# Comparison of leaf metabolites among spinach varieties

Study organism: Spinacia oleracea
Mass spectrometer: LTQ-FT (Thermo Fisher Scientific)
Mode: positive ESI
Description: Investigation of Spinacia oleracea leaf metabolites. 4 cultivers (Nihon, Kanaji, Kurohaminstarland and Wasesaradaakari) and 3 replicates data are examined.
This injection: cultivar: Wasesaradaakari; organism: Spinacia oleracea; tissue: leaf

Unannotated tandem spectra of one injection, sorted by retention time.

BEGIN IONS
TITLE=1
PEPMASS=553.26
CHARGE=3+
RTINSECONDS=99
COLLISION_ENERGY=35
407.48 86
421.35 89
425.95 160
457.00 126
460.58 194
466.37 96
468.05 87
480.98 139
481.92 92
519.88 125
528.07 134
529.50 219
531.93 93
533.74 96
536.55 93
538.56 141
541.53 141
542.22 214
547.35 120
575.56 191
579.51 116
583.27 81
621.63 150
622.56 133
630.26 115
631.71 397
632.39 228
676.38 189
682.00 390
690.50 999
691.42 89
701.34 181
702.03 122
725.04 132
733.05 427
746.80 81
END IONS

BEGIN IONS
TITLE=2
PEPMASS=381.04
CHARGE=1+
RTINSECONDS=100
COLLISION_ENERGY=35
312.03 416
312.96 999
END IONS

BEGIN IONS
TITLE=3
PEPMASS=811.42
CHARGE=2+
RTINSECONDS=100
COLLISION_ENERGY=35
308.28 32
456.29 25
657.70 22
666.17 119
666.93 38
680.41 572
681.44 21
722.75 121
723.39 40
728.02 65
736.94 999
738.00 22
788.34 165
789.13 64
793.62 111
801.84 23
994.42 29
995.46 30
1065.46 40
1066.48 64
1067.58 24
1164.54 81
1165.56 155
1166.57 47
1221.73 43
1222.62 70
1223.64 27
END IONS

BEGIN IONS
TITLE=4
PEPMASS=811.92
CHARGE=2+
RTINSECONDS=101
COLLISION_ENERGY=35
308.18 20
666.10 60
666.99 90
680.09 224
680.86 480
681.93 28
722.84 89
723.52 96
724.37 26
727.81 41
728.60 47
736.66 345
737.43 999
738.33 24
780.35 27
788.95 228
794.02 100
802.58 44
995.46 22
1065.44 22
1066.36 49
1067.40 47
1164.52 50
1165.58 112
1166.58 140
1167.59 40
1221.60 35
1222.53 32
1223.51 54
1224.68 22
END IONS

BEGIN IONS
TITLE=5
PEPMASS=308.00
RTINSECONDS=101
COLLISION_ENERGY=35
175.07 56
180.18 35
202.13 286
208.14 63
209.15 91
216.12 27
238.00 22
244.07 852
245.09 107
265.93 509
280.03 999
END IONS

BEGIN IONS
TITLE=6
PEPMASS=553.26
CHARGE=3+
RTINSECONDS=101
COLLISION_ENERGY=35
426.24 308
457.25 325
468.22 318
473.59 200
481.26 378
488.84 254
490.07 313
504.06 195
527.43 207
529.40 337
532.32 377
533.26 433
534.19 215
538.70 210
541.73 589
547.27 206
575.17 290
575.84 205
583.51 183
601.78 233
610.32 222
621.56 280
622.29 229
631.89 925
632.83 322
637.02 278
668.86 245
676.51 813
677.58 198
681.75 303
690.21 999
690.88 983
692.62 191
698.61 245
701.30 455
732.90 438
END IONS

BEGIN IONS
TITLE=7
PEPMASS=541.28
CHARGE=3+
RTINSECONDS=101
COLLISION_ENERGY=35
491.31 144
497.67 36
509.64 86
525.61 67
626.19 22
680.02 62
736.49 999
737.41 36
END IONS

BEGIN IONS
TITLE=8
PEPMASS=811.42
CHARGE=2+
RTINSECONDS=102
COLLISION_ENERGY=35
308.14 26
456.31 21
665.76 58
666.46 140
680.14 634
680.96 122
714.09 22
722.72 151
723.44 49
727.69 50
728.34 26
736.66 999
737.44 264
788.23 207
788.97 68
793.21 82
793.99 83
802.09 20
994.41 41
995.42 32
1065.39 67
1066.39 60
1164.54 147
1165.50 172
1166.47 50
1221.67 51
1222.56 76
1223.59 34
END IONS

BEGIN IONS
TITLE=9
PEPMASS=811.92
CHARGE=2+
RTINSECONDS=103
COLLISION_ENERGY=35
308.24 23
666.14 91
666.79 114
667.44 39
672.04 34
680.14 263
680.95 576
682.11 28
722.41 31
723.30 155
728.36 68
736.82 555
737.49 999
780.50 23
788.72 198
789.42 74
793.55 27
794.16 111
794.97 32
802.31 32
802.94 22
995.42 36
996.46 25
1065.45 34
1066.41 59
1067.40 68
1068.52 22
1164.57 80
1165.56 118
1166.56 176
1167.56 37
1221.52 30
1222.46 39
1223.48 85
1224.47 24
END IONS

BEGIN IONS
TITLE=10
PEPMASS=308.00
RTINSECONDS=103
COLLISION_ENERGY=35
175.13 75
180.17 30
202.06 253
208.06 82
209.07 73
223.11 23
237.96 27
244.06 934
245.07 137
265.94 547
279.97 999
END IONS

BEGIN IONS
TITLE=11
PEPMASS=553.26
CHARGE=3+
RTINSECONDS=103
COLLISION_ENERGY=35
425.89 269
451.07 136
457.28 175
466.47 122
468.53 95
473.84 102
481.38 212
498.24 116
504.81 96
510.82 89
518.38 101
527.70 140
529.42 144
532.56 237
533.40 157
538.93 112
541.71 452
547.27 123
575.52 573
621.88 393
622.86 142
630.33 119
631.98 772
632.90 96
637.23 99
667.96 225
676.40 496
680.28 174
681.35 220
690.49 999
691.46 146
701.45 500
724.57 92
732.93 243
738.34 89
746.97 175
END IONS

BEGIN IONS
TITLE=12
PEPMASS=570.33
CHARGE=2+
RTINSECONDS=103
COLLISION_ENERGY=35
408.40 23
449.05 28
483.02 51
491.91 51
505.98 80
539.38 55
541.50 999
548.51 22
561.52 132
END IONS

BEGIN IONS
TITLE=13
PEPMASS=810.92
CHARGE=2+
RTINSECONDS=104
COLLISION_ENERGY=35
308.11 23
456.27 21
538.28 25
665.79 87
666.44 63
671.11 31
680.05 612
681.01 61
722.57 178
727.95 35
736.58 999
737.51 105
787.81 145
788.61 80
793.17 109
794.02 22
801.53 21
994.39 37
995.54 27
1065.43 77
1066.46 35
1164.51 200
1165.51 131
1221.54 84
1222.57 45
END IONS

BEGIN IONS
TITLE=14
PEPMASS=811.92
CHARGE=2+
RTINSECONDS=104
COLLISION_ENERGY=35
666.17 59
666.96 145
671.57 28
680.21 257
680.91 460
722.82 62
723.56 132
728.20 34
729.00 37
736.66 307
737.45 999
738.52 21
788.96 216
793.72 56
794.46 92
995.60 23
1065.60 29
1066.50 51
1067.50 52
1164.43 47
1165.49 118
1166.47 166
1167.55 33
1221.86 26
1222.59 34
1223.56 84
END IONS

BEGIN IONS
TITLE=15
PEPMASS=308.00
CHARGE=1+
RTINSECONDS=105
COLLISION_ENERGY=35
174.99 103
180.18 41
201.97 290
208.12 79
209.18 67
216.08 36
238.13 41
244.05 967
245.09 135
266.01 470
280.01 999
END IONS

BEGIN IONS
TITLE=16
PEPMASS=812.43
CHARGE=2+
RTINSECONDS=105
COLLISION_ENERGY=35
666.30 79
667.16 136
680.19 208
681.11 565
681.96 89
723.09 76
723.88 94
724.57 24
728.01 38
729.14 61
737.00 520
737.88 999
781.26 21
789.43 246
794.21 55
794.99 75
803.03 36
995.47 21
996.52 28
1065.44 24
1066.47 46
1067.48 59
1068.54 49
1164.49 29
1165.50 95
1166.48 120
1167.61 116
1222.51 43
1223.46 47
1224.53 61
END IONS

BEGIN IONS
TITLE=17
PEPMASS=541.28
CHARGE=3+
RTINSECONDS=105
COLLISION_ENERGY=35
491.27 113
497.91 58
509.67 83
525.70 46
680.02 61
736.45 999
737.34 20
END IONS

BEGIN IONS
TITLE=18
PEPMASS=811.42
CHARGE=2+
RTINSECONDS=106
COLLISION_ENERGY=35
666.20 134
667.09 36
671.57 35
680.21 418
680.93 85
722.67 90
723.62 27
736.87 999
737.82 39
788.33 127
788.94 34
793.65 86
994.35 26
995.46 28
1065.38 26
1066.44 79
1067.47 21
1164.41 55
1165.49 148
1166.58 48
1221.61 34
1222.46 77
END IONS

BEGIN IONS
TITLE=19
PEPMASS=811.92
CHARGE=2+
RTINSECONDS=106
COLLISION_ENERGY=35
308.13 29
456.33 26
538.23 24
666.08 84
666.90 142
671.87 30
680.15 290
680.94 563
722.77 67
723.53 157
728.03 52
728.84 54
736.66 442
737.32 999
737.95 313
780.23 29
788.91 295
793.90 87
794.66 96
802.62 52
994.47 34
995.46 50
996.52 24
1065.37 34
1066.39 59
1067.44 70
1164.45 72
1165.55 137
1166.55 188
1167.56 54
1221.92 39
1222.68 51
1223.58 73
1224.66 27
END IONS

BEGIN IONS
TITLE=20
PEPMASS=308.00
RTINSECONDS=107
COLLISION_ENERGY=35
175.05 90
180.14 32
202.10 259
208.06 61
209.20 71
216.15 21
238.08 24
244.07 843
245.07 118
265.92 460
280.01 999
END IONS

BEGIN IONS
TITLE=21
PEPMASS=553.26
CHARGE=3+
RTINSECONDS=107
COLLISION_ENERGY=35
364.31 195
425.73 327
437.87 147
441.58 215
451.32 439
457.00 347
468.70 168
473.70 169
481.68 345
483.11 135
494.73 168
522.06 143
524.50 202
532.50 249
533.57 193
534.27 286
536.23 144
539.19 665
541.90 707
547.64 192
575.30 804
576.82 170
583.50 507
630.49 205
632.07 829
667.80 232
676.40 229
677.60 237
680.47 136
681.68 184
690.21 533
691.04 999
733.17 428
747.93 167
812.23 150
822.17 187
END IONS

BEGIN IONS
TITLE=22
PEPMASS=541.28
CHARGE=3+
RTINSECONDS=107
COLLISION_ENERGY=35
482.07 25
491.42 113
497.91 46
509.69 96
525.37 34
582.62 22
680.03 62
736.55 999
END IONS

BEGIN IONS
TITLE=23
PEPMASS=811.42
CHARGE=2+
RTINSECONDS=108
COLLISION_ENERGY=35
308.30 26
456.20 20
538.23 24
666.14 124
666.90 51
671.56 28
680.21 509
680.95 113
722.74 104
723.41 26
727.79 35
728.61 29
736.79 999
737.48 176
788.50 182
793.58 109
801.72 28
994.36 23
995.51 39
1065.62 49
1066.53 40
1164.50 85
1165.50 185
1166.59 54
1221.61 42
1222.57 78
1223.53 27
END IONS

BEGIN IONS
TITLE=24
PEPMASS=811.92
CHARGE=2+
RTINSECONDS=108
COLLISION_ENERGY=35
456.11 24
666.19 108
666.91 164
680.13 307
680.94 528
681.83 28
723.15 176
723.79 24
728.77 73
736.78 566
737.50 999
781.33 21
788.79 229
789.46 76
794.23 205
802.37 22
994.30 26
995.32 39
996.40 27
1065.34 23
1066.42 44
1067.42 69
1164.40 46
1165.50 114
1166.46 209
1167.62 38
1221.55 28
1222.60 50
1223.52 117
1224.48 30
END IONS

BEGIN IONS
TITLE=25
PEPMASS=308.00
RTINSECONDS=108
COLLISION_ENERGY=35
175.04 93
180.16 35
202.06 316
208.13 68
209.21 86
216.08 24
238.01 28
244.09 897
245.13 112
265.98 528
279.99 999
END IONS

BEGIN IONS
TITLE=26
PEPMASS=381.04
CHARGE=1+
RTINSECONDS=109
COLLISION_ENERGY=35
311.93 307
312.94 999
END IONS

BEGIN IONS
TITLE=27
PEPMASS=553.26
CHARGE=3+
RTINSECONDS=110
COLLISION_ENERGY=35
421.07 134
425.92 380
451.55 265
456.99 207
468.28 266
481.75 325
488.99 126
489.90 247
491.06 154
504.40 150
508.63 149
510.67 161
520.08 227
527.75 213
529.58 392
533.68 297
536.44 135
538.44 253
542.04 423
575.44 574
583.41 137
621.91 332
622.70 142
630.48 158
631.98 865
632.92 341
668.06 151
669.20 167
676.60 696
681.49 169
682.55 238
690.23 999
691.04 915
701.50 505
733.06 413
746.92 361
END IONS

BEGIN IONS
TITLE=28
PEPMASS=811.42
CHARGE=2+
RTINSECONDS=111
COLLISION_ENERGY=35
308.25 28
456.26 30
538.32 21
666.18 124
666.98 36
671.56 24
680.21 607
680.96 138
722.74 138
723.44 57
728.00 71
736.42 304
737.04 999
737.91 34
788.28 163
788.96 98
793.47 96
794.38 30
801.73 26
994.39 24
995.51 33
1065.48 50
1066.45 73
1067.54 34
1164.45 90
1165.53 197
1166.61 45
1221.51 45
1222.55 112
1223.59 30
END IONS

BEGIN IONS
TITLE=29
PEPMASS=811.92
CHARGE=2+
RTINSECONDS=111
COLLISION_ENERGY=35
308.26 37
439.15 22
666.60 274
667.46 33
671.99 31
680.54 679
681.40 201
722.72 58
723.47 179
728.34 47
728.99 52
736.69 434
737.32 999
737.95 279
788.95 351
793.83 86
794.51 105
802.76 36
994.41 23
995.61 29
996.46 49
1065.39 35
1066.60 65
1067.54 68
1164.40 50
1165.45 167
1166.51 209
1167.54 34
1222.46 52
1223.51 115
1360.80 28
END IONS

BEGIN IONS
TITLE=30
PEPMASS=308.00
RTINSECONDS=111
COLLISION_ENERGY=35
174.99 94
180.10 29
202.07 265
208.14 71
209.22 101
216.18 28
223.04 26
238.08 24
244.08 846
245.06 121
265.95 465
280.07 999
END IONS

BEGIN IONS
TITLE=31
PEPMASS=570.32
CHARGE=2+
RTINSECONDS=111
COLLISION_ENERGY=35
408.38 28
440.41 23
483.00 57
491.91 48
505.96 81
539.55 76
541.51 999
548.41 24
561.53 141
END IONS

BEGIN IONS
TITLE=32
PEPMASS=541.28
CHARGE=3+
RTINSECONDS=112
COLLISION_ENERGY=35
456.18 28
482.11 38
491.27 193
497.75 60
509.66 140
524.77 23
525.65 115
582.63 24
626.30 29
679.95 85
736.25 999
736.90 811
808.44 22
END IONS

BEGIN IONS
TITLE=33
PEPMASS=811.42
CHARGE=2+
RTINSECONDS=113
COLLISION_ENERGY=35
308.28 44
626.27 21
666.16 196
666.91 67
680.23 711
680.98 232
722.69 176
723.40 66
727.73 60
728.42 54
736.39 505
737.03 999
737.90 33
788.27 212
789.02 59
793.69 179
801.79 38
994.52 37
995.46 36
1065.45 81
1066.44 85
1067.48 23
1137.54 25
1164.73 152
1165.56 182
1166.54 69
1221.51 52
1222.53 91
1223.65 28
END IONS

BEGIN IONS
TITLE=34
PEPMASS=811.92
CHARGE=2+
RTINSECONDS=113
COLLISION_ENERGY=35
308.33 24
666.13 61
666.99 125
680.57 475
681.36 105
722.60 54
723.56 123
728.35 42
729.13 29
737.18 999
737.93 184
788.95 217
794.28 119
802.57 21
995.59 31
996.39 21
1065.41 23
1066.49 32
1067.57 42
1164.48 37
1165.56 89
1166.56 145
1167.65 22
1221.57 21
1222.63 32
1223.56 75
END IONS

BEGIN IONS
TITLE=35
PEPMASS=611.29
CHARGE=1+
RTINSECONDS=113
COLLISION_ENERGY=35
192.13 26
195.18 117
196.11 91
197.20 50
225.28 30
236.19 55
237.21 59
322.18 21
337.19 23
349.30 20
365.24 45
366.17 60
367.25 118
368.26 61
369.09 64
370.31 67
397.21 358
398.22 628
399.25 748
406.17 22
415.20 23
435.08 28
436.08 45
437.17 108
438.26 143
448.24 181
449.25 798
450.28 999
538.34 36
562.15 32
566.20 62
567.10 33
578.45 69
579.36 308
593.23 56
594.24 36
END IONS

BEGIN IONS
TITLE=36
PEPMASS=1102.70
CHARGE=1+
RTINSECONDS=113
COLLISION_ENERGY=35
339.24 41
391.22 35
485.22 110
486.28 137
504.28 27
514.26 54
515.41 44
535.34 26
537.12 38
598.29 68
607.12 40
608.19 28
617.27 24
620.33 24
632.87 33
637.13 34
638.47 38
647.25 142
648.21 192
665.23 623
666.25 999
745.58 78
814.35 24
860.44 20
874.77 47
891.63 22
892.37 179
893.24 47
970.91 25
971.61 37
988.38 25
989.41 48
1044.45 319
1074.52 40
1084.64 400
END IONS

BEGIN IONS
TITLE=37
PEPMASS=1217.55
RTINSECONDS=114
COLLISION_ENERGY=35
434.29 294
583.21 415
681.39 331
1194.40 999
END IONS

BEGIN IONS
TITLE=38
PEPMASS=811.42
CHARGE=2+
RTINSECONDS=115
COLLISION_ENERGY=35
666.24 143
666.89 59
671.63 31
680.28 402
681.02 82
722.73 105
723.50 41
727.94 56
728.69 41
736.92 999
737.89 21
788.57 182
793.66 96
802.04 25
995.36 25
1065.34 29
1066.51 60
1164.46 85
1165.49 169
1166.55 38
1222.57 79
1223.48 23
END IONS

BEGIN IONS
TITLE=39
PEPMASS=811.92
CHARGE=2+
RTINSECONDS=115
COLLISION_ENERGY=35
308.31 31
665.76 23
666.67 114
667.43 33
672.14 23
680.21 287
681.02 433
722.77 41
723.55 110
727.68 27
728.64 62
736.66 339
737.38 999
737.99 177
789.00 244
794.04 117
794.88 45
802.61 21
994.43 29
995.43 29
996.50 26
1065.65 36
1066.56 52
1067.49 44
1164.45 53
1165.49 127
1166.50 166
1167.61 40
1222.74 53
1223.58 67
END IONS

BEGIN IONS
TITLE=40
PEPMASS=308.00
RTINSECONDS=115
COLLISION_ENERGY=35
175.10 70
180.15 32
202.12 299
208.12 79
209.14 92
238.07 30
244.06 912
245.04 136
265.95 491
279.99 999
END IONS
